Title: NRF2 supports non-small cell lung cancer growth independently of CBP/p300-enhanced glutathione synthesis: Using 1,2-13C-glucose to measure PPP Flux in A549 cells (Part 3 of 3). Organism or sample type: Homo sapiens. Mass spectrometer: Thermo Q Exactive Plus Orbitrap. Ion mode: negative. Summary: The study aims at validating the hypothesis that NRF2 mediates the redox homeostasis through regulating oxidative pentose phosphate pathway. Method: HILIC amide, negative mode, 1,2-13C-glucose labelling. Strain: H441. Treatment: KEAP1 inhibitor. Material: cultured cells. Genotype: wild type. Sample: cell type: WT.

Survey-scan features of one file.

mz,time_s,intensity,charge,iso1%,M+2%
134.046,527,1.7e6,-,-,-
114.055,527,1.1e6,-,-,-
116.927,527,3.3e6,-,-,-
129.055,527,4.1e5,-,-,-
111.019,528,1.0e6,-,-,-
142.019,528,6.6e5,-,-,-
82.953,529,4.3e6,-,-,-
119.034,529,4.8e5,-,-,-
61.017,530,5.0e6,-,-,-
134.046,531,1.7e6,-,-,-
61.987,533,4.2e6,-,-,-
82.953,533,4.2e6,-,-,-
111.019,534,1.1e6,-,-,-
82.953,534,4.2e6,-,-,-
116.927,535,3.2e6,-,-,-
119.034,535,4.7e5,-,-,-
135.020,535,6.4e5,-,-,-
130.086,537,5.3e5,-,-,-
82.953,537,4.3e6,-,-,-
61.987,539,4.1e6,-,-,-
88.039,539,1.5e6,-,-,-
91.030,540,1.1e6,-,-,-
82.953,540,4.2e6,-,-,-
119.016,541,8.6e5,-,-,-
130.086,541,5.5e5,-,-,-
119.034,541,5.0e5,-,-,-
61.017,542,5.1e6,-,-,-
114.055,543,1.1e6,-,-,-
119.034,543,5.0e5,-,-,-
82.953,545,4.3e6,-,-,-
119.016,545,8.1e5,-,-,-
115.003,546,5.5e5,-,-,-
119.034,546,5.2e5,-,-,-
61.987,547,4.1e6,-,-,-
111.019,547,1.1e6,-,-,-
84.950,547,1.6e6,-,-,-
82.953,547,4.1e6,-,-,-
116.927,547,3.1e6,-,-,-
61.987,548,4.2e6,-,-,-
134.046,548,1.6e6,-,-,-
119.016,548,8.0e5,1,6,-
82.953,550,4.3e6,-,-,-
116.927,550,3.0e6,-,-,-
91.030,550,1.2e6,-,-,-
115.003,550,5.8e5,-,-,-
61.987,550,4.1e6,-,-,-
130.086,550,5.2e5,-,-,-
112.984,550,3.7e5,-,-,-
134.046,551,1.8e6,-,-,-
119.016,551,7.5e5,-,-,-
61.017,552,5.1e6,-,-,-
119.016,553,8.2e5,-,-,-
111.019,555,1.0e6,-,-,-
119.034,555,5.2e5,-,-,-
129.055,555,4.3e5,-,-,-
84.950,555,1.6e6,-,-,-
134.046,556,1.6e6,-,-,-
82.953,558,4.3e6,-,-,-
111.019,558,1.1e6,-,-,-
119.016,558,8.8e5,-,-,-
61.987,558,4.0e6,-,-,-
61.987,559,3.9e6,-,-,-
142.019,559,6.2e5,-,-,-
123.901,559,4.5e5,-,-,-
89.023,560,2.3e6,-,-,-
96.968,560,1.4e6,-,-,-
82.953,560,4.4e6,-,-,-
88.039,560,1.3e6,-,-,-
61.017,561,5.1e6,-,-,-
116.927,561,2.8e6,-,-,-
134.046,562,1.6e6,-,-,-
114.055,563,9.8e5,-,-,-
115.003,563,5.8e5,-,-,-
82.953,564,4.4e6,-,-,-
82.953,565,4.3e6,-,-,-
142.019,565,6.8e5,-,-,-
134.017,565,4.8e5,-,-,-
61.987,567,4.0e6,-,-,-
84.950,567,1.7e6,-,-,-
82.953,568,4.4e6,-,-,-
111.019,568,1.1e6,-,-,-
61.987,568,4.0e6,-,-,-
119.016,570,7.7e5,-,-,-
119.034,570,5.1e5,-,-,-
61.017,571,5.0e6,-,-,-
82.953,571,4.3e6,-,-,-
61.987,571,4.0e6,-,-,-
82.953,572,4.1e6,-,-,-
61.017,573,5.1e6,-,-,-
61.987,575,4.0e6,-,-,-
119.034,576,5.3e5,-,-,-
115.003,576,5.5e5,-,-,-
154.946,577,1.4e6,-,-,-
61.987,577,3.9e6,-,-,-
135.029,577,3.6e5,-,-,-
82.953,578,4.3e6,-,-,-
96.968,578,1.5e6,-,-,-
111.019,578,1.1e6,-,-,-
119.016,578,7.7e5,-,-,-
84.950,578,1.6e6,-,-,-
